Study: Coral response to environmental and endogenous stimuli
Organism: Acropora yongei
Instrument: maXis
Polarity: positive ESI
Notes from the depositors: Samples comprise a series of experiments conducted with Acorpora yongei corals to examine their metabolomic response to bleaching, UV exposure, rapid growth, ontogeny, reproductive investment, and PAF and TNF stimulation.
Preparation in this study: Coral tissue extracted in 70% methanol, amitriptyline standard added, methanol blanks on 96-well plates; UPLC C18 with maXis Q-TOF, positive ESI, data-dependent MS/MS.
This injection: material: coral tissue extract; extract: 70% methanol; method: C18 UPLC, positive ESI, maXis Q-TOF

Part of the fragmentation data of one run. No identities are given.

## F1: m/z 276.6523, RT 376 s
184.0744:100 158.0343:88 112.9945:79 166.0860:71 104.1091:62 202.9546:47 162.9177:43 210.9710:40 103.0752:39 216.9268:39 149.0173:38 146.1090:37 254.9751:37 111.1143:36 214.9148:36 268.8880:36 106.0729:35 198.9681:35 212.9441:35 215.8816:35 266.9633:35 139.0328:35

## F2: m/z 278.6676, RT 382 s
136.9306:100 154.9417:43 210.9673:34 139.0304:28 184.0755:26 118.9209:26 228.9790:23 192.9610:21 166.0870:20 172.9532:20 180.9597:19 112.9909:18 198.9746:18 273.0090:16 212.9586:15 226.0115:14 254.9948:14 158.0418:13 233.1417:13 252.0339:13 236.9866:13 205.0409:12

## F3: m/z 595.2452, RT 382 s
595.2439:100 184.0749:24 369.2337:23 282.9812:23 331.2181:21 535.2245:18 295.1842:18 375.0322:17 300.9967:17 577.2358:14 264.9735:13 173.0145:13 445.2682:13 266.9721:12 309.3389:11 387.2488:11 393.0385:11 465.3890:11 530.2703:11 542.6143:11 423.2274:11 455.2680:11

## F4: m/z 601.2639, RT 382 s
601.2623:100 599.2554:13 203.0566:12 438.3127:11 498.2293:10 458.2807:9 514.2341:9 290.0000:9 216.9824:8 467.7533:8 482.3427:8 504.3394:8 361.6533:8 311.0704:8 106.1118:8 285.9372:8 171.0229:8 348.8995:8 279.1231:8 506.3531:8 352.1300:8 453.3604:8

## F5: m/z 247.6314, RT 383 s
136.9294:100 154.9407:58 192.9534:31 222.9240:25 118.9215:24 210.9724:23 102.0272:22 174.9511:22 212.1434:20 174.0633:20 150.0907:20 230.9384:19 158.9338:18 211.9715:18 215.1045:18 209.9460:18 147.9382:17 194.9407:17 155.9199:17 180.9571:17 186.9085:17 164.9460:16

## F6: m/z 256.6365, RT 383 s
154.9424:100 136.9319:66 192.9633:25 163.1489:25 237.9614:22 107.0509:19 109.0991:19 134.9911:17 101.0645:17 241.9444:17 254.9539:16 210.9710:15 204.9214:15 213.9251:15 184.9356:15 203.9368:15 238.9409:14 195.0963:14 117.0940:13 144.0069:13 152.9274:13 163.9507:13

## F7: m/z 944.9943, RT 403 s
944.9989:100 135.0536:56 809.6428:55 167.1053:53 596.3868:53 846.7252:48 369.1900:47 786.7701:46 705.7759:45 756.6624:45 842.8380:45 862.6672:42 772.6604:41 829.3263:41 481.0437:40 433.1202:39 777.6362:39 791.1975:38 299.1715:35 465.0116:35 811.5920:35 811.7338:33

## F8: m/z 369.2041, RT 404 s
324.3265:100 325.3306:73 226.9326:18 318.8765:18 145.1076:17 330.8896:16 274.8506:15 122.1019:15 298.8963:15 334.8474:15 273.8517:15 324.3801:15 270.0872:14 182.9841:14 149.1340:13 272.9319:12 319.9008:12 123.1112:12 304.8853:12 325.2087:11 245.8670:11 259.8794:11

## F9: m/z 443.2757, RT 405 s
443.2743:100 419.1759:72 369.2434:27 402.8445:22 437.1827:21 343.9138:20 334.8617:20 359.2502:19 320.8802:18 175.0203:17 196.0704:17 272.1219:17 420.1759:17 437.1219:16 281.0750:16 318.9118:16 260.0685:16 366.1538:15 308.8980:14 439.1799:14 224.9073:14 378.2077:14

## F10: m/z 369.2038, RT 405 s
324.3264:100 325.3360:26 148.0083:24 159.1205:24 324.3692:23 306.9110:21 156.1286:21 333.8828:21 326.3328:20 123.1177:20 298.8892:20 328.9481:20 220.0804:19 239.1725:19 236.9248:18 128.0824:18 103.1196:17 244.0882:17 295.0275:16 326.8744:16 247.1918:15 352.9148:15

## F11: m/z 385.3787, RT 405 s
324.3276:100 325.3273:26 367.1860:11 312.9407:9 326.3164:9 264.1024:9 323.2840:9 136.9381:8 300.8812:8 195.0128:8 323.9786:8 144.0928:8 383.2988:8 359.2465:8 265.1545:7 322.1864:7 123.0405:7 278.8971:7 109.0970:7 360.2452:7 206.1053:7 262.0655:6

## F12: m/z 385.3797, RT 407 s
324.3251:100 325.3261:65 124.9952:17 331.1210:17 269.0772:16 215.9313:16 160.0220:15 329.9885:15 383.3183:15 145.1027:15 195.0656:14 256.8753:14 292.9099:14 131.0865:14 183.0593:14 191.0368:14 159.0793:14 302.8660:14 110.9738:13 208.0643:13 295.1847:13 249.0508:13
